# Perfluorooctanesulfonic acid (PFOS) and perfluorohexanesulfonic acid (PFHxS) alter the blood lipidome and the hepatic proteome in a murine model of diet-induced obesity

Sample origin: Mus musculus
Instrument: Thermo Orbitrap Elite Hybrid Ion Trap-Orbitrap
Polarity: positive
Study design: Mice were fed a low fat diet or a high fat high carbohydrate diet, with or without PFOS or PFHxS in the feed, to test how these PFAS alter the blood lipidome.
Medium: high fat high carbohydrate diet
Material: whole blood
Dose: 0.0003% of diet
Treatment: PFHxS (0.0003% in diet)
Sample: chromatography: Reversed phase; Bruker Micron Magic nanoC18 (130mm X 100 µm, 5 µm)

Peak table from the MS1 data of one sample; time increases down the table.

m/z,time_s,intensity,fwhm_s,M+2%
521.117,2424,2.4e4,13,26
850.249,2424,1.5e4,18,44
760.199,2424,1.5e4,18,43
832.239,2424,1.4e4,36,-
628.193,2424,1.4e4,47,33
799.181,2424,1.3e4,13,46
766.537,2424,1.2e4,47,-
1003.242,2424,1.2e4,34,71
947.218,2424,1.2e4,13,-
776.230,2424,1.1e4,16,48
1146.324,2424,1.1e4,18,-
702.212,2424,9.2e3,47,43
639.406,2424,9.1e3,22,-
537.149,2424,8.7e3,13,-
667.175,2424,8.7e3,18,-
708.168,2424,8.5e3,34,27
725.162,2424,8.5e3,13,44
1072.306,2424,8.5e3,20,-
855.205,2424,8.3e3,42,66
683.432,2424,8.0e3,17,-
1074.305,2424,7.7e3,24,25
924.268,2424,7.1e3,34,63
637.107,2424,7.1e3,44,-
487.324,2424,6.8e3,10,-
455.120,2424,6.2e3,56,-
782.186,2424,6.2e3,44,18
560.378,2424,5.8e3,13,-
727.459,2424,5.8e3,17,-
705.477,2424,5.7e3,13,-
661.450,2424,5.5e3,13,-
678.477,2424,5.5e3,13,-
740.521,2424,5.4e3,44,-
604.404,2424,5.3e3,17,-
634.451,2424,5.2e3,18,-
1149.324,2424,5.1e3,34,-
766.155,2424,4.8e3,62,-
368.992,2424,4.6e3,53,-
573.398,2424,4.6e3,18,-
672.428,2424,4.5e3,16,-
950.217,2424,4.5e3,13,-
694.441,2424,4.3e3,16,-
716.454,2424,4.2e3,22,-
565.333,2424,4.2e3,13,-
738.467,2424,4.0e3,20,-
722.503,2424,4.0e3,10,-
433.256,2424,4.0e3,18,-
1223.343,2424,3.9e3,17,-
835.237,2424,3.9e3,36,-
753.498,2424,3.8e3,15,-
648.430,2424,3.8e3,14,-
929.224,2424,3.8e3,36,-
617.424,2424,3.7e3,16,-
650.415,2424,3.7e3,13,-
727.142,2424,3.5e3,22,-
436.197,2424,3.2e3,18,-
797.524,2424,3.2e3,12,-
547.094,2424,3.0e3,56,-
477.282,2424,2.9e3,16,-
719.404,2424,2.7e3,22,-
619.097,2424,2.7e3,38,-
631.352,2424,2.6e3,24,-
609.360,2424,2.6e3,14,-
415.321,2424,2.4e3,23,-
507.065,2424,2.3e3,27,-
713.106,2424,2.2e3,43,-
1080.260,2424,2.2e3,36,-
640.070,2424,2.2e3,28,-
621.076,2424,2.1e3,45,-
984.254,2424,2.1e3,36,-
775.480,2424,2.1e3,12,-
587.327,2424,1.8e3,16,-
684.201,2424,1.8e3,61,-
709.472,2424,1.8e3,24,-
841.550,2424,1.7e3,16,-
910.235,2424,1.7e3,34,-
770.525,2424,1.7e3,12,-
909.237,2424,1.5e3,57,-
547.076,2424,1.5e3,39,-
513.242,2424,1.5e3,34,-
528.172,2424,1.5e3,16,-
377.266,2424,1.5e3,16,-
907.258,2424,1.4e3,47,-
681.134,2424,1.4e3,85,-
355.448,2424,1.4e3,16,-
590.425,2428,5.2e3,18,-
480.157,2428,3.0e3,19,-
551.354,2432,1.5e4,19,-
431.069,2432,1.5e4,18,-
595.380,2432,1.0e4,20,-
546.399,2432,5.2e3,16,-
529.372,2432,3.8e3,19,-
485.346,2432,3.2e3,21,-
520.338,2432,2.9e3,49,-
355.476,2432,2.3e3,18,-
369.336,2432,2.0e3,62,-
354.604,2432,1.5e3,29,-
355.457,2432,1.2e3,15,-
507.328,2435,1.4e4,20,-
419.277,2437,1.7e4,15,-
463.303,2437,1.3e4,18,-
